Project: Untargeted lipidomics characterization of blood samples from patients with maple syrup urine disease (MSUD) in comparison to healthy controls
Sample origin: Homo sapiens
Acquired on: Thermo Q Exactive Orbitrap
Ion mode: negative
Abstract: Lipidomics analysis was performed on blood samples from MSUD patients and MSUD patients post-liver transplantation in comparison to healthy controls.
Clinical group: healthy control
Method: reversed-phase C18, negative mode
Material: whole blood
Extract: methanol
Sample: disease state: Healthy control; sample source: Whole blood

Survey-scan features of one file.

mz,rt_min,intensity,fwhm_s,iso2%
163.0755,1.51,7.8e3,3,-
193.0976,1.51,7.2e3,4,-
137.0231,1.51,7.1e3,12,-
413.1973,1.52,2.1e5,5,5
474.2619,1.52,2.4e4,3,-
620.3577,1.52,1.3e4,10,-
473.2538,1.52,1.2e4,5,-
544.3068,1.53,1.5e5,4,-
475.2246,1.53,1.1e5,7,-
459.2032,1.53,6.2e4,8,-
223.1701,1.53,3.5e4,3,-
468.2731,1.53,1.3e4,8,-
305.2124,1.53,1.1e4,5,-
239.2016,1.53,8.6e3,8,-
344.2315,1.53,8.5e3,2,-
461.2915,1.53,7.7e3,13,-
166.0500,1.53,7.0e3,9,-
662.3681,1.53,6.3e3,3,-
365.1645,1.53,6.1e3,3,-
566.3103,1.53,2.1e4,3,-
399.2755,1.53,1.3e4,10,-
287.9945,1.53,8.2e3,7,-
321.2439,1.53,8.0e3,3,-
598.3739,1.54,2.0e4,3,-
180.9227,1.54,1.9e4,62,-
513.1225,1.54,1.4e4,14,-
401.2548,1.54,1.0e4,8,-
432.8681,1.54,9.5e3,4,-
284.2235,1.54,8.3e3,2,-
469.0295,1.54,7.3e3,3,-
355.2859,1.54,7.0e3,3,-
343.2282,1.55,3.1e4,9,-
313.1561,1.55,2.2e4,3,-
1135.6244,1.55,1.4e4,13,-
201.0212,1.55,1.3e4,3,-
285.2438,1.55,1.3e4,12,-
278.1878,1.55,1.2e4,12,-
255.2468,1.55,1.2e4,3,-
318.9050,1.55,9.6e3,5,-
755.8338,1.55,8.6e3,3,-
195.1021,1.55,7.1e3,8,-
492.2737,1.56,1.2e5,10,-
211.1699,1.56,4.3e4,4,-
240.9684,1.56,8.1e3,5,-
507.3204,1.56,1.1e5,3,-
540.2946,1.56,3.3e4,3,-
364.2265,1.56,2.5e4,4,-
659.1432,1.56,2.1e4,3,-
750.8243,1.56,1.5e4,17,-
479.3381,1.56,1.1e4,4,-
299.0063,1.56,1.1e4,30,-
397.1688,1.56,1.1e4,2,-
490.8922,1.56,1.0e4,4,-
205.1229,1.56,9.6e3,4,-
158.0812,1.56,8.3e3,4,-
743.3285,1.57,1.6e4,7,-
371.0663,1.58,9.9e3,7,-
699.8463,1.59,2.7e4,7,-
570.3423,1.59,2.6e4,2,-
941.4569,1.59,1.8e4,2,-
281.2127,1.59,1.7e4,6,-
636.3162,1.59,1.4e4,3,-
752.3326,1.59,1.3e4,5,-
579.2948,1.59,1.2e4,2,-
287.2231,1.59,1.2e4,4,-
1447.2286,1.59,1.1e4,3,-
163.0755,1.59,8.6e3,5,-
955.4730,1.59,3.4e4,3,-
685.3211,1.59,1.8e4,2,-
568.3261,1.59,1.5e4,3,-
751.3258,1.59,1.2e4,7,-
409.2964,1.59,7.7e3,2,-
255.1240,1.59,7.6e3,3,-
582.3782,1.60,8.7e4,3,-
588.3327,1.60,2.6e4,4,-
875.3883,1.60,2.1e4,3,-
741.8194,1.60,1.9e4,6,-
493.3542,1.60,1.2e4,3,-
437.1909,1.60,1.0e4,3,-
287.1504,1.60,9.8e3,8,-
763.8309,1.60,7.6e3,5,-
277.1845,1.61,6.5e4,18,-
445.2962,1.61,3.5e4,3,-
257.2123,1.61,3.1e4,6,-
618.3416,1.61,3.0e4,4,-
742.8261,1.61,2.6e4,14,-
351.2187,1.61,1.2e4,8,-
706.8163,1.61,1.2e4,4,-
622.3731,1.61,9.4e3,4,-
136.0755,1.61,8.3e3,13,-
943.4727,1.62,3.1e4,3,-
627.1607,1.62,2.6e4,3,-
325.2387,1.62,2.6e4,4,-
911.4461,1.62,2.2e4,3,-
602.3489,1.62,1.9e4,4,-
281.1736,1.62,1.4e4,3,-
197.0814,1.62,9.1e3,18,-
343.0373,1.62,7.7e3,2,-
542.2894,1.63,6.3e4,14,-
623.1651,1.63,5.3e4,3,56
925.4619,1.63,2.9e4,3,-
957.4878,1.63,2.7e4,3,-
538.2788,1.63,2.6e4,3,-
580.3622,1.63,1.9e4,3,-
225.1492,1.63,1.5e4,40,-
227.0146,1.63,1.4e4,90,-
1136.6266,1.63,9.7e3,7,-
132.9221,1.63,8.0e3,4,-
309.1744,1.64,2.1e5,3,-
480.3102,1.64,1.2e5,4,-
255.1967,1.64,8.8e4,3,-
570.3219,1.64,2.1e4,6,-
430.8709,1.64,2.0e4,8,-
624.7646,1.64,1.6e4,4,-
452.2783,1.64,1.2e4,4,-
134.8637,1.64,1.1e4,25,-
385.2599,1.64,8.9e3,7,-
201.0159,1.64,7.3e3,6,-
514.2575,1.65,4.6e4,3,-
426.8769,1.65,1.8e4,13,-
520.3044,1.65,1.6e4,3,-
215.1649,1.65,1.5e4,12,-
743.8317,1.65,1.4e4,13,-
432.8681,1.65,7.6e3,4,-
279.1637,1.66,1.9e5,3,-
529.7301,1.66,5.8e4,3,-
501.6657,1.66,4.0e4,2,-
913.4245,1.66,3.2e4,3,-
395.1536,1.66,1.4e4,3,-
255.2219,1.66,1.2e4,15,-
319.2643,1.66,1.2e4,2,-
355.2493,1.66,1.1e4,18,-
461.3278,1.66,1.0e4,6,-
182.5094,1.66,9.1e3,2,-
313.0787,1.67,1.5e5,7,-
317.2122,1.67,1.1e5,3,-
314.0778,1.67,3.3e4,4,-
428.8738,1.67,2.2e4,9,-
315.0752,1.67,2.2e4,5,-
720.8299,1.67,1.5e4,3,-
985.4470,1.67,5.8e4,3,22
345.2438,1.67,5.1e4,5,-
520.2328,1.67,4.7e4,5,-
323.1688,1.67,2.8e4,12,-
397.1689,1.67,2.6e4,3,-
971.4309,1.67,2.1e4,5,-
377.2312,1.67,2.1e4,5,-
751.8308,1.67,1.5e4,10,-
528.2301,1.67,1.3e4,4,-
395.2209,1.67,1.2e4,3,-
239.9127,1.67,9.5e3,8,-
719.8234,1.67,9.0e3,4,-
485.2118,1.68,1.1e5,4,-
379.2468,1.68,6.9e4,3,-
514.7241,1.68,3.7e4,2,-
513.2250,1.68,3.1e4,3,-
179.6204,1.68,3.0e4,3,-
519.2247,1.68,2.7e4,4,-
541.2377,1.68,2.5e4,5,-
367.2131,1.68,2.2e4,3,-
912.4130,1.68,1.7e4,2,-
507.2233,1.68,1.6e4,4,-
518.2893,1.68,1.5e4,5,-
569.2715,1.68,1.4e4,4,-
201.0614,1.68,1.4e4,82,-
742.3209,1.68,1.4e4,7,-
255.2468,1.68,1.4e4,6,-
530.7353,1.68,1.4e4,4,-
547.2379,1.68,1.3e4,2,-
253.1809,1.68,1.3e4,3,-
505.3538,1.68,1.2e4,3,-
734.8304,1.68,1.2e4,14,-
810.5293,1.68,1.1e4,12,-
161.9126,1.68,1.0e4,25,-
470.2067,1.69,8.0e4,4,-
365.2699,1.69,7.9e4,3,-
955.4357,1.69,3.9e4,3,-
535.2372,1.69,2.1e4,6,-
477.2823,1.69,1.9e4,6,-
500.2168,1.69,1.5e4,4,-
285.2074,1.69,1.4e4,32,-
331.2647,1.69,1.4e4,28,-
548.2459,1.69,1.1e4,8,-
973.4431,1.69,1.1e4,2,-
477.2144,1.70,1.5e5,3,-
506.2350,1.70,8.4e4,4,-
526.2326,1.70,6.4e4,3,-
498.2199,1.70,5.5e4,3,-
486.2192,1.70,3.8e4,3,-
393.1722,1.70,3.1e4,7,-
542.2460,1.70,2.8e4,3,-
647.3702,1.70,2.2e4,3,-
162.0617,1.70,2.1e4,6,-
734.3694,1.70,2.0e4,5,-
1093.5762,1.70,1.7e4,10,-
521.2378,1.70,1.4e4,4,-
558.3212,1.70,1.4e4,3,-
396.1460,1.70,1.4e4,5,-
353.2005,1.71,1.6e5,3,-
321.2437,1.71,8.1e4,6,-
1011.5356,1.71,6.3e4,3,-
159.9381,1.71,5.0e4,81,-
491.2118,1.71,4.6e4,3,-
999.5359,1.71,3.2e4,3,-
514.2322,1.71,3.1e4,4,-
341.2124,1.71,2.8e4,2,-
631.1835,1.71,2.4e4,7,-
654.1553,1.71,2.0e4,11,-
520.1797,1.71,1.9e4,7,-
883.4155,1.71,1.7e4,3,-
533.2406,1.71,1.6e4,6,-
941.4580,1.71,1.5e4,2,-
482.2540,1.71,1.4e4,13,-
1287.3936,1.71,1.3e4,7,-
181.0862,1.71,1.2e4,46,-
625.2771,1.71,1.2e4,4,-
544.3048,1.71,1.6e5,12,-
514.6731,1.71,1.4e5,3,-
1229.3320,1.71,1.3e5,8,-
615.1704,1.71,1.0e5,10,-
505.2278,1.71,7.1e4,3,-
1247.3427,1.71,5.9e4,8,38
673.1919,1.71,4.8e4,12,-
540.2943,1.71,4.1e4,2,-
523.2680,1.71,4.0e4,2,-
967.5103,1.71,2.7e4,3,-
538.2787,1.71,2.3e4,2,-
174.9331,1.71,2.3e4,28,-
509.2943,1.71,2.1e4,2,-
484.2221,1.71,1.9e4,3,-
568.3259,1.71,1.7e4,2,-
697.1705,1.71,1.6e4,10,-
428.3384,1.71,1.3e4,2,-
1091.5606,1.71,1.3e4,4,-
513.1715,1.71,1.1e4,3,-
650.1396,1.71,1.0e4,6,-
287.9943,1.71,9.7e3,5,-
1308.4020,1.71,8.7e3,4,-
163.0867,1.71,8.5e3,4,-
233.1545,1.72,1.2e5,4,-
570.1732,1.72,7.5e4,11,-
494.2894,1.72,7.0e4,5,-
447.3117,1.72,3.1e4,3,-
341.2701,1.72,2.5e4,6,-
673.2278,1.72,1.8e4,8,-
710.1502,1.72,1.7e4,13,-
660.1685,1.72,1.6e4,11,-
202.9869,1.72,1.6e4,84,-
570.3421,1.72,1.5e4,2,-
150.0549,1.72,1.2e4,14,-
496.3048,1.72,1.2e4,2,-
1289.3904,1.73,9.4e4,8,38
630.1781,1.73,6.4e4,9,-
568.2681,1.73,3.6e4,2,-
481.3536,1.73,3.3e4,4,-
491.2301,1.73,2.9e4,5,-
466.2577,1.73,2.7e4,4,-
939.4414,1.73,2.5e4,3,-
555.2536,1.73,1.8e4,3,-
220.9957,1.73,1.2e4,59,-
696.2018,1.73,1.2e4,9,-
143.9144,1.73,1.1e4,19,-
186.1573,1.73,9.4e3,35,-
672.1886,1.73,1.1e5,11,-
397.2267,1.73,8.9e4,3,-
1231.3381,1.73,5.2e4,8,-
218.0060,1.73,3.5e4,112,-
1227.3367,1.73,1.7e4,9,-
534.2483,1.73,1.6e4,5,-
1041.5456,1.73,1.2e4,2,-
677.2285,1.73,1.2e4,4,-
655.1575,1.73,8.6e3,4,-
526.3153,1.74,9.5e4,3,-
291.2002,1.74,8.0e4,10,-
512.2352,1.74,6.8e4,4,-
463.1663,1.74,5.7e4,3,-
238.9126,1.74,4.6e4,67,-
523.3098,1.74,3.9e4,2,-
672.2245,1.74,3.7e4,8,-
897.4311,1.74,3.2e4,3,-
489.3589,1.74,3.2e4,3,-
430.3177,1.74,3.1e4,2,-
142.9237,1.74,2.9e4,58,-
540.2489,1.74,2.3e4,4,-
435.3119,1.74,1.9e4,4,-
636.3163,1.74,1.8e4,7,-
239.1652,1.74,1.4e4,6,-
520.6811,1.74,1.2e4,6,-
187.0605,1.74,1.2e4,25,-
617.1763,1.74,1.1e4,5,-
161.9126,1.74,1.0e4,5,-
623.6693,1.74,9.8e3,6,-
239.9127,1.74,9.6e3,7,-
163.0754,1.74,8.8e3,5,-
619.2897,1.75,2.1e5,3,-
544.2688,1.75,1.9e5,3,-
595.2893,1.75,1.1e5,3,-
520.2684,1.75,4.4e4,3,-
441.2529,1.75,4.3e4,4,-
249.1860,1.75,3.0e4,3,-
617.2796,1.75,2.4e4,13,-
696.1660,1.75,2.2e4,10,-
306.2522,1.75,1.4e4,23,-
389.2712,1.75,1.3e4,5,-
602.1627,1.75,1.0e4,3,-
155.1067,1.75,9.8e3,6,-
137.0343,1.75,8.9e3,4,-
429.3331,1.76,3.4e4,4,-
618.2873,1.76,2.9e4,17,-
281.2128,1.76,2.5e4,4,-
485.2792,1.76,2.2e4,5,-
626.2852,1.76,1.6e4,12,-
457.3539,1.76,1.6e4,3,-
307.2646,1.76,1.4e4,40,-
497.2304,1.76,1.2e4,3,-
427.2703,1.76,1.1e4,3,-
429.3011,1.77,1.5e5,3,-
609.2824,1.77,3.8e4,20,-
182.9878,1.77,2.6e4,76,-
1023.5347,1.77,1.5e4,2,-
666.3257,1.77,1.4e4,2,-
299.2229,1.77,1.3e4,26,-
529.3049,1.77,1.3e4,4,-
792.3943,1.77,1.1e4,2,-
182.9206,1.77,8.7e3,4,-
736.3691,1.78,3.1e4,4,-
546.2487,1.78,1.3e4,4,-
171.0766,1.78,9.8e3,4,-
460.2453,1.79,3.4e4,4,-
925.4633,1.79,3.1e4,2,-
337.1846,1.79,3.1e4,10,-
504.3102,1.79,2.8e4,4,-
806.4098,1.79,2.0e4,5,-
706.3580,1.79,1.6e4,4,-
764.3989,1.79,1.5e4,5,-
650.3678,1.79,1.2e4,3,-
574.2793,1.79,9.9e3,3,-
214.1526,1.79,9.5e3,6,-
131.0812,1.79,9.4e3,4,-
635.3805,1.80,5.1e4,3,-
664.3838,1.80,4.9e4,3,-
769.3788,1.80,4.1e4,3,-
750.3844,1.80,2.9e4,4,-
762.3846,1.80,2.8e4,3,-
609.7838,1.80,2.3e4,13,-
525.2431,1.80,2.2e4,5,-
1020.6085,1.80,2.1e4,3,-
335.1901,1.80,1.6e4,2,-
461.3277,1.80,1.4e4,10,-
522.3205,1.80,1.3e4,4,-
759.4453,1.80,1.2e4,4,-
680.3423,1.81,7.1e4,3,-
542.2890,1.81,4.3e4,5,-
202.0287,1.81,3.0e4,5,-
323.1900,1.81,2.9e4,4,-
923.4464,1.81,2.0e4,3,-
668.3426,1.81,1.6e4,4,-
461.2914,1.81,1.5e4,7,-
570.3213,1.81,1.1e4,3,-
843.4863,1.81,1.0e4,6,-
142.0497,1.81,9.6e3,5,-
396.2521,1.81,9.4e3,3,-
182.1178,1.81,8.4e3,4,-
694.3580,1.81,2.5e5,3,9
347.2594,1.81,1.4e5,7,-
594.3418,1.81,1.1e5,2,-
345.2437,1.81,6.5e4,3,-
421.2268,1.81,5.0e4,3,-
357.2650,1.81,4.0e4,12,-
540.2945,1.81,2.5e4,2,-
788.3999,1.81,1.7e4,4,-
323.2594,1.82,2.0e5,3,-
600.3312,1.82,8.8e4,4,-
604.7828,1.82,3.6e4,4,-
311.2594,1.82,3.6e4,7,-
583.1872,1.82,3.0e4,2,-
447.3119,1.82,2.7e4,3,-
554.2888,1.82,1.6e4,4,-
1064.6347,1.82,1.5e4,2,-
481.2363,1.82,1.5e4,3,-
738.3837,1.82,1.4e4,5,-
520.3042,1.82,1.2e4,3,-
426.3228,1.82,1.1e4,2,-
457.2363,1.83,1.3e5,4,-
576.3310,1.83,1.0e5,5,-
321.2437,1.83,7.8e4,5,-
339.1396,1.83,4.8e4,2,-
528.2738,1.83,2.9e4,4,-
678.3991,1.83,2.6e4,3,-
507.2732,1.83,2.4e4,2,-
680.4153,1.83,1.8e4,4,-
888.4884,1.83,1.4e4,14,-
776.4002,1.83,1.4e4,3,-
778.4155,1.83,1.3e4,5,-
309.2438,1.83,1.3e4,2,-
790.4152,1.83,1.2e4,5,-
347.0034,1.83,1.2e4,8,-
722.3867,1.84,6.6e4,3,-
720.8317,1.84,2.0e4,11,-
567.2714,1.84,1.4e4,3,-
